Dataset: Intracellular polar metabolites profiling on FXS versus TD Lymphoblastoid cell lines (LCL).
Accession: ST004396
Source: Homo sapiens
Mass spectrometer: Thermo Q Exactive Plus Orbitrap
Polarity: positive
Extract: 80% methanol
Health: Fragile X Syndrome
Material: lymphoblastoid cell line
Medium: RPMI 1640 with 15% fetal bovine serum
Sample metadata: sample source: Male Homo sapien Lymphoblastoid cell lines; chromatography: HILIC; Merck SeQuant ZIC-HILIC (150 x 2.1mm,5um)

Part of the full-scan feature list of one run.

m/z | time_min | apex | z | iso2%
711.069 | 7.59 | 8.9e5 | 1 | -
717.060 | 7.59 | 4.8e5 | 1 | 47
709.072 | 7.59 | 4.5e5 | 1 | -
340.047 | 7.59 | 4.4e5 | - | -
338.050 | 7.61 | 5.8e5 | - | -
124.039 | 7.64 | 1.0e7 | 1 | -
119.061 | 7.66 | 2.4e6 | - | -
96.045 | 7.66 | 2.1e6 | - | -
118.086 | 7.69 | 7.4e5 | - | -
116.071 | 7.73 | 1.3e6 | - | -
123.055 | 7.76 | 1.4e6 | - | -
118.086 | 7.76 | 8.4e5 | - | -
120.066 | 7.78 | 5.5e6 | 1 | -
133.069 | 7.78 | 1.3e6 | - | -
90.092 | 7.78 | 1.3e6 | - | -
102.055 | 7.78 | 9.1e5 | 1 | -
74.061 | 7.78 | 7.7e5 | - | -
250.051 | 7.78 | 6.0e5 | - | -
74.097 | 7.80 | 3.3e6 | - | -
88.076 | 7.80 | 2.5e6 | - | -
234.077 | 7.80 | 1.7e6 | 1 | -
83.061 | 7.85 | 6.7e5 | - | -
132.066 | 7.88 | 6.0e7 | 1 | 1
119.061 | 7.88 | 2.0e6 | - | -
114.055 | 7.88 | 7.8e5 | 1 | -
132.077 | 7.90 | 1.1e8 | 1 | -
90.055 | 7.90 | 1.3e7 | - | -
133.080 | 7.90 | 5.2e6 | 1 | -
86.061 | 7.90 | 4.1e6 | 1 | -
106.087 | 7.90 | 3.3e6 | - | -
114.066 | 7.92 | 6.8e5 | - | -
258.110 | 7.95 | 4.1e7 | 1 | 1
104.107 | 7.95 | 7.1e6 | - | -
280.092 | 7.95 | 3.4e6 | 1 | -
133.074 | 7.95 | 1.1e6 | 1 | -
129.066 | 7.97 | 3.2e6 | 1 | -
83.061 | 7.97 | 8.0e5 | 1 | -
90.055 | 8.00 | 1.9e7 | 1 | 1
88.076 | 8.00 | 2.5e6 | - | -
130.050 | 8.02 | 4.8e6 | - | -
365.105 | 8.02 | 6.9e5 | 1 | -
348.070 | 8.04 | 1.6e6 | 1 | -
171.113 | 8.04 | 1.1e6 | - | -
131.118 | 8.04 | 5.8e5 | - | -
104.107 | 8.07 | 1.3e7 | - | -
101.071 | 8.07 | 5.9e5 | - | -
146.092 | 8.07 | 5.4e5 | - | -
72.081 | 8.07 | 5.4e5 | - | -
170.058 | 8.09 | 6.8e6 | 1 | 1
126.022 | 8.09 | 4.8e6 | - | -
169.058 | 8.09 | 1.8e6 | - | -
131.053 | 8.11 | 3.4e6 | - | -
116.071 | 8.11 | 2.7e6 | - | -
100.112 | 8.11 | 7.9e5 | 1 | -
147.069 | 8.14 | 6.3e5 | - | -
84.045 | 8.16 | 1.6e7 | 1 | -
86.097 | 8.16 | 3.9e6 | - | -
123.055 | 8.16 | 3.1e6 | 1 | -
332.561 | 8.16 | 1.4e6 | 2 | -
118.086 | 8.16 | 1.3e6 | - | -
146.092 | 8.16 | 1.3e6 | 1 | -
240.180 | 8.16 | 1.1e6 | - | -
102.092 | 8.16 | 1.1e6 | - | -
120.102 | 8.16 | 8.6e5 | - | -
284.206 | 8.16 | 7.0e5 | - | -
130.044 | 8.16 | 6.5e5 | - | -
245.136 | 8.16 | 5.5e5 | - | -
203.223 | 8.16 | 5.4e5 | - | -
289.162 | 8.16 | 5.1e5 | - | -
148.080 | 8.19 | 9.6e6 | 1 | -
171.076 | 8.19 | 9.4e6 | 1 | 1
664.116 | 8.19 | 4.1e6 | 1 | 7
110.027 | 8.19 | 2.6e6 | - | -
148.073 | 8.19 | 1.3e6 | 1 | -
102.055 | 8.19 | 5.7e5 | - | -
147.076 | 8.21 | 1.7e8 | 1 | 1
130.050 | 8.21 | 1.0e8 | 1 | 1
131.053 | 8.21 | 5.6e6 | 1 | -
101.071 | 8.21 | 2.4e6 | 1 | -
126.022 | 8.23 | 1.7e7 | 1 | 5
84.045 | 8.23 | 1.7e7 | 1 | -
132.077 | 8.26 | 2.4e6 | - | -
167.048 | 8.26 | 1.2e6 | - | -
74.097 | 8.30 | 3.6e6 | - | -
90.055 | 8.30 | 3.6e6 | - | -
133.061 | 8.33 | 1.1e7 | 1 | -
156.077 | 8.33 | 3.2e6 | - | -
87.056 | 8.33 | 7.8e5 | - | -
116.034 | 8.33 | 5.0e5 | - | -
365.105 | 8.38 | 1.8e6 | 1 | 3
119.061 | 8.38 | 1.3e6 | - | -
234.077 | 8.38 | 1.1e6 | 1 | -
155.043 | 8.38 | 8.4e5 | - | -
250.051 | 8.38 | 4.7e5 | - | -
90.055 | 8.40 | 6.0e6 | 1 | -
130.159 | 8.40 | 5.2e6 | - | -
86.061 | 8.42 | 7.7e5 | 1 | -
361.182 | 8.42 | 6.5e5 | 1 | -
104.071 | 8.45 | 4.2e6 | 1 | -
144.982 | 8.45 | 1.8e6 | 1 | 46
